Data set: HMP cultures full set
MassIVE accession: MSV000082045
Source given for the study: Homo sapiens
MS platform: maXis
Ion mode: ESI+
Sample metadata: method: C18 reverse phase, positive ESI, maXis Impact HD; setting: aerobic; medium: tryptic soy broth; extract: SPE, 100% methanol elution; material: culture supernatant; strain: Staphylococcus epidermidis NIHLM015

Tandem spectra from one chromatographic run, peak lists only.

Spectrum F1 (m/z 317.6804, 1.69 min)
84.0365/32
84.0724/58
86.0899/32
102.0482/30
115.0799/13
116.0638/13
119.0438/17
129.0978/65
130.0443/24
136.0708/100
142.0816/28
148.0566/27
171.1468/26
173.1250/29
199.1137/17
227.1073/16
244.1292/60
244.1637/27
286.1667/21
292.1695/18
295.1728/14
300.1705/15

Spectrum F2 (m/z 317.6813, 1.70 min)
84.0366/19
84.0728/24
86.0891/9
91.0464/11
102.0477/22
116.0656/12
119.0432/11
129.0974/48
130.0455/20
136.0713/100
137.0748/10
142.0812/14
147.0407/9
147.0723/15
148.0564/18
173.1246/19
227.1008/19
244.1279/54
245.1277/8
256.1637/10
286.1644/22
292.1643/20

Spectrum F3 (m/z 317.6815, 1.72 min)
84.0373/19
84.0728/18
91.0469/10
102.0490/13
119.0443/13
129.0979/52
130.0449/19
136.0711/100
137.0740/11
142.0827/9
147.0394/7
147.0734/14
148.0559/13
173.1252/7
227.1023/21
244.1280/54
256.1653/8
275.1404/8
286.1634/12
292.1651/15
295.1714/6
309.1671/6

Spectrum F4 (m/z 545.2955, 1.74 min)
84.0376/4
86.0888/9
102.0492/3
120.0775/6
129.0991/4
130.0432/7
147.0723/12
173.1263/6
211.1028/4
211.1527/4
226.1170/8
231.0921/5
244.1287/100
245.1337/14
327.1703/3
345.1795/27
346.1868/5
357.2137/10
431.1773/4
543.2787/9
543.3224/4
545.2906/7

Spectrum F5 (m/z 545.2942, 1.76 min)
86.0892/6
102.0486/2
115.0783/2
129.0977/3
130.0433/8
147.0717/12
159.0698/2
161.0895/3
213.1174/2
226.1109/3
227.1169/2
244.1280/100
245.1310/8
284.1599/4
300.1620/4
302.1382/3
345.1792/12
346.1731/3
357.2155/9
399.2242/3
543.2743/5
545.2891/10

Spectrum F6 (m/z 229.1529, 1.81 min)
84.0359/6
84.0693/5
86.0866/13
97.0925/6
126.0768/4
130.0805/4
131.9696/11
138.0544/5
139.0388/4
140.0534/6
153.9911/4
156.0807/4
168.0579/6
173.0265/7
181.0941/9
182.0969/5
183.1384/8
186.0635/6
205.1273/4
212.0376/27
214.1024/6
229.1529/100

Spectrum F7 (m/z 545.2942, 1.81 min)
84.0376/8
86.0887/81
130.0454/14
148.0524/11
159.0731/23
185.1606/7
187.0697/30
213.1563/17
227.1044/6
244.1287/100
245.1321/10
247.1276/56
272.1617/7
300.1550/66
301.1576/10
345.1768/13
357.2194/6
360.2159/12
371.2292/8
399.2253/49
400.2245/7
545.2900/12

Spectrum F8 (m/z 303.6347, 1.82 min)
84.0373/33
85.0216/12
86.0889/100
102.0469/16
126.0510/9
132.1005/13
140.0663/10
157.1295/94
158.1343/19
159.0732/13
185.0910/12
185.1257/29
188.0639/27
199.0698/12
203.1010/40
204.1030/9
205.0933/12
213.0831/10
217.0440/10
231.0962/20
231.1664/10
245.0753/15

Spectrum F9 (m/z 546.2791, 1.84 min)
86.0892/60
87.0912/5
102.0471/7
141.0628/8
148.0566/11
159.0719/22
185.1633/12
187.0694/33
197.1249/5
213.1585/16
244.1264/17
247.1277/43
248.1296/6
272.1606/13
300.1558/100
301.1601/11
360.2138/9
361.2168/5
371.2282/11
399.2216/35
400.2231/10
543.2781/5

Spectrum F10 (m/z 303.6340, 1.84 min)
84.0374/30
85.0238/8
86.0893/100
87.0923/10
118.0618/6
130.0451/6
132.0966/10
140.0685/9
141.0627/9
157.1313/62
158.1347/6
159.0766/6
168.1060/6
185.1234/22
192.0771/6
203.1008/31
207.0503/12
217.0823/8
231.0974/23
244.0914/6
245.0802/9
263.1226/8

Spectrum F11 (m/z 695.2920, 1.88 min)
102.0479/16
104.0470/33
171.0718/31
181.0569/20
183.1091/15
185.0876/21
188.0705/38
189.0808/19
203.1015/18
229.1130/34
233.0955/63
261.0890/44
300.1191/19
330.1128/29
348.1220/21
431.1579/31
435.2075/25
449.1690/18
560.1983/24
578.2115/57
579.2166/16
695.2946/100

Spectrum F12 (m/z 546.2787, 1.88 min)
84.0376/8
86.0895/67
102.0483/13
130.0434/11
141.0604/11
159.0746/31
187.0704/28
187.1074/9
213.1552/17
215.1358/11
247.1235/50
272.1643/11
300.1540/100
301.1546/19
341.2216/11
356.1487/12
360.2147/17
371.2339/11
373.1727/36
399.2277/34
425.7489/11
543.2864/10

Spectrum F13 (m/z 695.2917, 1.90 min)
102.0494/13
104.0460/26
161.0870/13
171.0717/47
185.0495/15
188.0634/17
213.1252/25
229.1123/28
233.0957/37
254.1120/12
261.0915/27
300.1092/16
348.1650/11
431.1642/13
435.2100/20
449.1678/29
560.2125/17
561.2019/12
578.2119/46
659.2733/16
692.2610/13
695.2941/100

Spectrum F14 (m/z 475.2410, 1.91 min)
86.0891/45
102.0471/31
181.0950/15
197.1260/28
199.0636/17
201.1051/16
211.1438/14
214.1162/28
217.0793/46
229.1554/16
243.1272/26
245.0765/57
261.1473/15
326.1345/15
342.1808/31
343.1630/20
343.1920/25
344.1462/39
345.1555/17
358.1508/15
376.1703/33
475.2402/100

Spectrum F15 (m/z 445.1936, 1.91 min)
84.0338/9
86.0879/26
102.0487/100
130.0455/65
142.0826/21
147.0705/99
199.1030/14
201.1214/10
203.0955/10
204.0139/10
217.1658/11
229.1511/14
231.1027/10
241.0787/33
244.1237/10
247.1177/11
258.1070/28
259.1088/10
271.1296/20
299.1237/38
344.1804/10
443.2437/11

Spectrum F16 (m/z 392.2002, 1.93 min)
84.0361/36
84.0734/45
86.0892/58
102.0485/30
110.0665/18
115.0793/15
120.0711/26
130.0596/16
133.0544/14
147.0714/66
201.1301/13
205.0972/25
217.1351/17
227.1031/22
244.1254/100
245.1295/50
279.1481/32
312.1350/13
318.1298/17
357.2004/14
374.1691/13
381.1875/14

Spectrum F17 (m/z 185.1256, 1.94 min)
84.0385/2
84.0757/2
84.9504/3
85.0229/4
86.0891/59
87.0858/3
95.0783/2
112.1048/17
113.0195/3
114.0824/2
114.9493/2
115.0895/2
126.9507/2
128.0571/3
139.1141/3
140.0994/7
141.0458/3
141.1089/3
142.9532/2
157.1306/9
181.1194/2
185.1246/100

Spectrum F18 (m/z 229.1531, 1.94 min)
84.0351/8
90.9371/8
110.0909/8
116.0623/26
125.0664/26
126.0645/15
130.0450/9
132.0851/11
153.1020/10
160.0579/12
167.1643/5
181.0923/100
183.1450/10
184.1412/12
201.0997/8
212.0368/15
221.1022/7
229.1512/87

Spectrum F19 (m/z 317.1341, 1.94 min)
84.0368/44
84.0754/21
86.0892/19
102.0488/30
110.0662/16
116.0643/21
120.0746/11
130.0440/37
130.0782/9
136.0709/19
142.0819/89
148.0579/100
149.0616/15
159.1082/12
173.1261/11
201.1261/11
233.1001/9
244.1301/10
244.1634/26
270.1440/11
286.1606/25
300.1655/12

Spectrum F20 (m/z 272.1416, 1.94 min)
84.0373/100
84.0727/21
85.0208/19
86.0893/55
87.0903/18
102.0464/18
115.0817/29
129.0639/12
129.0972/9
130.0446/63
131.0515/8
136.0518/8
143.1152/93
148.0600/28
156.0703/12
171.1092/21
198.1215/18
226.1136/35
231.0771/9
241.0826/36
259.0867/11
270.1931/8

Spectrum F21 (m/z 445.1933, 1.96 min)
84.0370/63
84.0757/11
86.0874/16
102.0485/91
103.0526/11
126.0507/13
130.0465/86
133.0525/10
142.0819/9
147.0737/100
175.1063/10
187.1122/9
212.1057/10
229.1516/14
241.0797/13
244.1248/9
258.1071/39
258.1448/12
271.1227/9
299.1208/20
316.1295/12
330.1635/10

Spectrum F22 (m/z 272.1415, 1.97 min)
84.0372/100
85.0186/12
85.0550/10
86.0911/45
102.0550/17
115.0819/44
130.0458/55
134.0481/11
143.1152/77
144.1186/9
157.1313/8
167.0790/16
171.1114/20
198.1206/24
209.1270/12
212.0520/8
219.8963/9
226.1145/18
241.0792/38
244.1274/8
257.1090/10
268.1719/18

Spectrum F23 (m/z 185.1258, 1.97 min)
85.0344/4
86.0896/60
87.0929/10
89.1039/3
111.0401/4
112.0813/4
112.1071/13
113.0278/9
113.1063/3
114.0872/9
129.0314/4
131.9681/6
140.1007/6
142.9797/3
145.9516/2
156.1323/3
157.1289/13
161.9671/9
169.0853/6
185.1235/100

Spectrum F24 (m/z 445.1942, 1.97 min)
84.0360/41
84.0729/8
86.0880/20
101.0639/17
102.0486/58
130.0454/65
142.0802/42
144.0641/9
147.0722/100
159.0743/10
195.0728/7
201.1291/8
203.0974/8
213.1528/9
219.1301/14
229.1518/18
241.0820/8
245.1117/30
258.1107/19
259.1190/7
298.1299/8
299.1240/33

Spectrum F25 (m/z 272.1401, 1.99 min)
84.0379/100
85.0224/14
86.0927/56
101.0654/10
102.0464/14
115.0797/16
129.0650/11
130.0453/31
130.0729/9
143.1134/71
145.0239/13
182.1037/10
192.0196/9
194.0169/9
209.1037/10
211.1443/10
226.1165/24
227.1017/9
241.0818/33
253.1373/9
259.1072/18
268.1632/25

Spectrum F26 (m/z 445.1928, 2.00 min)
84.0369/49
86.0880/24
101.0629/11
102.0485/72
116.0671/11
120.0572/8
130.0447/48
130.0976/8
142.0800/15
147.0724/100
173.1255/12
201.1183/22
213.1556/12
219.1302/19
229.1143/27
229.1410/10
233.1147/10
241.0803/22
245.1108/53
258.1020/21
299.1194/11
330.1682/12

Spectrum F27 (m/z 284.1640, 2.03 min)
83.0546/9
84.0376/10
84.0731/12
86.0901/85
101.0678/6
110.0653/59
111.0686/6
112.0686/6
116.0651/100
120.0764/8
129.0973/14
136.0365/5
143.1129/38
156.0725/5
157.0779/6
159.0932/5
167.0627/5
171.1060/18
190.1286/7
209.0926/7
234.1271/6
244.1111/6

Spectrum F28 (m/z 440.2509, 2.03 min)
84.0742/8
86.0889/15
87.0494/8
102.0482/8
116.0630/8
125.0675/7
130.0436/7
171.0762/12
183.1457/10
184.1057/14
195.0741/10
196.0578/26
211.1419/19
212.1014/30
213.0858/22
213.1147/7
230.1100/17
325.1888/33
327.1667/51
328.1642/8
343.1842/9
440.2535/100

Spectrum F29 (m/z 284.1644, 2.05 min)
83.0524/6
84.0381/6
84.0710/15
86.0709/4
86.0915/37
88.0336/5
110.0662/31
116.0651/100
120.0521/4
127.0825/4
129.0974/30
143.1143/27
156.0764/4
171.1136/12
176.1175/5
210.1130/4
212.1153/4
215.1353/4
232.0505/5
236.0931/4
244.1283/6
253.1328/16

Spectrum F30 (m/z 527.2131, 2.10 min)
84.0372/11
84.0731/8
86.0894/22
102.0494/15
129.0980/9
155.1149/15
173.1275/8
183.1109/24
201.1219/100
202.1237/10
229.1183/31
266.1502/26
298.1380/12
299.1010/30
312.1562/25
330.1698/19
396.1219/21
411.2251/10
428.1468/15
429.2364/68
430.2411/21
527.2141/66

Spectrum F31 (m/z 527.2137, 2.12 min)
84.0366/18
84.0741/21
86.0887/30
102.0495/17
126.0503/17
129.0965/17
155.1159/16
168.0629/12
183.1105/26
201.1212/100
229.1167/40
266.1492/21
298.1422/12
299.1004/36
312.1552/21
332.1454/16
333.1496/14
396.1193/18
428.1451/16
429.2350/75
430.2372/19
527.2133/46

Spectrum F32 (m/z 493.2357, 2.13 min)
84.0371/32
86.0895/6
101.0651/12
102.0486/13
129.0614/17
132.0973/4
147.0726/8
195.0737/5
226.0808/7
229.1531/100
230.1138/17
230.1543/10
240.0972/11
241.0840/6
243.1057/8
258.1074/7
337.1165/5
354.1399/7
355.1303/4
372.1564/6
482.2033/4
483.1862/5

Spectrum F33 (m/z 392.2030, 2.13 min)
84.0369/28
84.0733/100
86.0896/40
87.0931/10
102.0483/15
116.0670/7
120.0752/35
129.0975/40
130.0463/11
133.0565/15
147.1126/6
148.0567/7
173.0900/18
199.1062/17
209.0886/8
217.1180/90
226.1203/6
231.0942/7
244.1303/23
245.1132/81
349.6784/7
386.1978/16

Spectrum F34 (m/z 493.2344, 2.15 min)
84.0368/36
86.0899/7
101.0652/10
102.0490/14
129.0609/21
133.0565/7
147.0746/7
183.1472/5
195.0749/6
212.1019/5
226.0802/8
229.1534/100
230.1126/9
230.1568/12
240.0971/13
243.1084/7
258.1079/6
337.1157/6
354.1414/7
355.1270/5
372.1523/7
483.1893/5

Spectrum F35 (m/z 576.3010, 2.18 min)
84.0372/6
110.0652/30
120.0755/14
155.0892/17
213.1204/10
217.1181/36
226.1155/8
235.1163/19
245.1256/16
249.0970/9
266.1240/26
314.1708/100
315.1719/16
331.1627/16
363.1779/16
419.7200/25
420.2231/13
428.2149/16
468.2481/15
468.7467/7
573.3182/8
576.2994/54

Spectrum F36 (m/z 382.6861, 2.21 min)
84.0370/35
86.0889/18
101.0642/23
102.0485/18
110.0648/72
147.1082/19
155.0878/35
167.0771/44
185.0887/14
195.0740/32
196.0570/35
217.1185/33
244.1639/100
245.1647/14
259.0742/29
259.1346/16
266.1236/30
296.1594/18
315.1518/36
341.6798/34
363.1767/73
363.6779/18

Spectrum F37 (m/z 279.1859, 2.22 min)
84.0361/4
84.0733/21
86.0889/18
101.1008/2
116.0649/100
117.0684/6
129.0970/34
130.1002/2
183.1468/3
185.1622/5
197.1596/2
199.1495/3
208.1590/6
210.1557/4
212.1381/3
228.1681/4
229.1520/2
230.1484/30
231.1464/2
256.1643/8
270.1789/3

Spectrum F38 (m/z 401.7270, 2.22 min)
84.0379/10
84.0731/54
86.0889/24
129.0973/42
130.0446/17
136.0698/41
147.0727/34
181.1310/9
183.1449/8
197.1270/7
217.1179/24
227.1020/17
233.1282/8
244.1282/100
245.1312/11
261.1226/9
266.1669/6
271.2123/6
281.1961/11
282.1786/7
299.2067/25
396.2613/8

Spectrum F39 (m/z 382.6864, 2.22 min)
84.0370/35
84.0731/18
86.0888/19
101.0644/16
102.0489/22
110.0654/68
120.0741/14
147.1083/17
155.0888/34
167.0776/46
195.0743/26
196.0579/26
217.1193/28
235.1165/16
244.1640/100
259.0739/26
259.1340/14
266.1234/33
315.1517/35
341.6831/23
363.1762/53
363.6786/15

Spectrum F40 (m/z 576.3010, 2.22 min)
110.0651/25
120.0751/19
155.0885/21
207.1219/8
217.1187/41
226.1167/13
230.1118/24
231.1148/16
232.1167/10
235.1165/20
245.1277/24
266.1250/21
314.1706/100
315.1708/15
331.1596/24
363.1775/15
419.7204/27
420.2211/18
428.2142/26
468.2474/16
573.3148/9
576.2959/62

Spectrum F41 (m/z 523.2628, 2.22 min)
84.0365/5
84.0731/8
86.0886/16
101.0648/4
116.0653/5
129.0976/10
132.0726/8
136.0715/3
146.0782/4
169.1309/4
199.1059/5
201.1198/3
217.1166/100
218.1176/9
226.0805/11
227.0657/3
243.1083/5
247.1123/4
257.1088/4
388.1538/4
514.2551/4
523.2603/5

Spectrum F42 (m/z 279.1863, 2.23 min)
84.0354/12
84.0733/31
86.0887/29
116.0650/100
117.0688/9
129.0978/57
130.0979/5
143.1141/6
183.1523/6
195.1113/7
197.1306/4
199.1414/5
208.1562/7
210.1599/4
212.1378/7
213.0840/5
230.1467/24
243.1331/7
256.1634/10
257.1704/4
267.1784/6
270.1787/6

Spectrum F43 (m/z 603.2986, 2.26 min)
98.0511/1
130.0414/4
136.0671/7
147.0682/10
169.1252/6
197.1210/7
227.0957/2
233.1202/5
244.1215/53
245.1240/6
261.1157/2
332.1356/2
360.1813/5
407.1819/10
408.1864/2
457.2329/2
504.2317/6
505.2401/1
603.2982/100

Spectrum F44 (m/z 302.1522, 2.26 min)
84.0346/45
85.0355/11
86.0869/21
98.0502/16
101.0622/14
115.0786/14
126.0425/8
130.0405/78
136.0681/89
137.0697/12
147.0690/29
169.1266/35
171.1050/8
197.1201/100
198.1239/16
215.1210/31
227.0963/38
233.1199/30
244.1201/58
245.1255/10
261.1153/30
262.1176/10

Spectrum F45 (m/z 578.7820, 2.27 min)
110.0619/28
120.0722/38
155.0849/20
209.0836/20
217.0753/14
217.1122/100
226.1108/29
235.1102/24
245.1207/29
266.1182/23
314.1625/84
315.1638/17
331.1537/36
363.1681/15
419.7090/31
420.2115/17
428.2015/36
429.2021/15
575.2700/43
576.2799/72
576.7891/28
578.7809/92

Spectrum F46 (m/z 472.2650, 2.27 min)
86.0865/37
127.0778/34
130.0415/17
147.0681/30
155.0737/36
169.1261/55
183.1422/26
197.1223/26
211.1359/29
254.1427/18
260.1523/13
268.1583/26
302.1626/83
303.1653/13
339.2307/57
340.2340/9
357.2046/48
358.2069/13
359.1829/27
367.2243/43
470.2856/100
472.2652/43

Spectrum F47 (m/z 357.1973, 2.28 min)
84.0328/54
84.0696/46
86.0854/100
101.0598/9
102.0434/30
115.0751/29
129.0915/91
130.0394/33
148.0495/84
183.1385/9
197.1165/9
210.1474/7
213.1353/21
226.1066/82
227.1093/9
227.1325/19
228.1582/12
261.1304/20
322.1604/6
325.2111/6
339.1886/35
342.2348/13

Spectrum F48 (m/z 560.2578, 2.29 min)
86.0838/7
140.0568/4
168.0512/2
185.0775/3
203.0875/20
217.1025/100
218.1055/10
231.0811/27
232.0851/2
330.1817/8
344.1597/10
560.2567/4

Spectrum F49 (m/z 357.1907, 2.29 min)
84.0315/56
84.0677/43
86.0833/100
101.0943/11
102.0416/35
115.0739/29
129.0893/100
130.0373/30
148.0473/79
183.1355/13
197.1140/9
198.1098/13
210.1480/10
213.1328/16
226.1017/87
227.1047/11
227.1289/11
228.1539/17
261.1271/20
322.1531/9
339.1808/41
342.2286/17

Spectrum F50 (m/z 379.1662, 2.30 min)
84.0300/9
86.0839/51
87.0414/22
102.0419/20
110.0588/11
120.0518/33
126.0418/9
136.0253/8
157.0829/100
171.0612/12
185.0775/47
195.0976/12
199.0911/28
216.0833/9
217.0651/13
227.0850/30
234.0900/7
264.1171/8
282.1245/8
324.1330/7
327.1424/13
340.1646/14

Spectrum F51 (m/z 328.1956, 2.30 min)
169.1163/10
197.1092/13
229.1339/100
230.1369/11
328.1956/25

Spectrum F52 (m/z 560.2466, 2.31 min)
86.0816/7
140.0547/4
168.0483/3
185.0742/2
199.0892/2
203.0836/15
217.0982/100
218.1010/10
231.0770/29
232.0808/3
330.1756/7
344.1530/9
345.1558/2
560.2449/4

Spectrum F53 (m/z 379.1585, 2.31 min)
84.0294/15
84.0659/12
86.0816/59
87.0406/24
102.0414/23
106.0340/10
120.0498/47
126.0362/11
157.0796/100
171.0535/12
185.0742/67
197.1076/12
199.0888/24
216.0792/9
217.0609/16
227.0823/31
264.1093/9
282.1201/15
324.1266/15
327.1347/29
340.1612/15
370.6537/13

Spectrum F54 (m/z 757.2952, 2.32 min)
157.0774/27
185.0703/16
195.0887/3
197.1066/3
199.0845/11
217.0580/4
227.0771/12
234.0834/3
264.1065/3
282.1162/5
324.1210/7
340.1507/5
383.1544/3
409.2015/4
411.1463/7
437.1921/3
524.2183/8
525.2227/3
573.2283/4
631.2595/3
638.2539/3
757.2944/100

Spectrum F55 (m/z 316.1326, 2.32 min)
86.0812/5
98.0428/3
104.0358/15
112.0693/22
115.0675/3
141.0839/11
153.0472/6
157.0872/8
183.1022/26
185.0713/5
188.0722/14
195.0526/7
200.1266/22
202.0698/4
213.0630/18
227.0880/7
229.1283/31
230.1329/4
255.0843/7
272.1064/100
273.1112/8
298.1194/4

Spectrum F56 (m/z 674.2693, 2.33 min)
130.0287/4
136.0546/3
143.0960/4
147.0544/13
171.0890/3
227.0727/3
233.0986/11
244.0981/100
245.1013/13
261.0907/9
268.1320/5
403.1843/2
407.1431/3
431.1765/5
504.1846/72
505.1876/20
506.1895/3
674.2690/22

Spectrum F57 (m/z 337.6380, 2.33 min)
84.0267/7
115.0681/3
119.0285/2
130.0288/19
136.0542/15
143.0961/77
144.1003/6
147.0539/23
171.0886/19
227.0732/13
228.0738/2
233.0989/22
234.1033/3
244.0979/100
245.1001/9
261.0898/15
262.0934/3
268.1302/2

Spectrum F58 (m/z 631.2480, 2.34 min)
84.0625/4
120.0607/6
129.0813/18
130.0293/6
147.0542/17
183.0986/6
215.1102/3
222.0951/3
227.0805/7
229.1241/5
240.1025/6
244.0979/59
245.1006/7
255.0762/5
272.1008/5
369.1453/4
385.1987/5
387.1578/3
391.1491/7
484.1991/3
628.2935/3
631.2485/100

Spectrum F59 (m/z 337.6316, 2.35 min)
84.0250/9
86.0778/4
110.0497/2
120.0577/4
130.0270/19
136.0521/11
143.0934/71
144.0972/7
147.0526/19
171.0857/19
226.0901/2
227.0691/12
233.0927/16
234.0971/3
244.0936/100
245.0961/12
261.0847/13
262.0860/3
268.1247/4
269.1312/2

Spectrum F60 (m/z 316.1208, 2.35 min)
84.0248/27
84.0622/14
86.0770/26
102.0334/11
104.0326/9
112.0657/25
120.0560/15
129.0796/36
130.0265/21
130.0428/8
147.0545/8
173.1029/9
183.0966/23
183.1213/14
188.0654/16
200.1207/34
213.0552/9
229.1198/43
230.1169/8
240.0972/11
272.0972/100
273.0958/15

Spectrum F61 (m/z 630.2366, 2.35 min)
86.0762/5
120.0574/5
129.0796/15
130.0261/6
147.0520/15
173.1008/4
215.1072/7
216.0652/3
217.0870/6
227.0719/6
240.1002/6
244.0939/54
245.0942/7
329.1332/4
369.1398/6
385.1911/5
391.1409/6
529.2257/5
627.1893/4
627.2860/7
628.2874/3
630.2361/100

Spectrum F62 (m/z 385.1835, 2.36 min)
86.0753/5
127.0611/8
155.0529/11
169.1035/3
171.0824/3
215.1029/100
216.1055/10
268.1221/5
272.1162/40
273.1191/5
339.1851/3
385.1830/13

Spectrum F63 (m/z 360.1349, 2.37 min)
84.0596/2
86.0743/8
110.0458/2
116.0469/30
117.0485/3
120.0558/42
121.0592/3
128.0789/3
148.0485/2
158.0886/8
211.1102/3
217.0963/100
218.1001/13
229.0802/3
245.0886/75
246.0923/6
247.0718/8
263.0959/31
264.1023/6
330.1501/5
360.1353/28
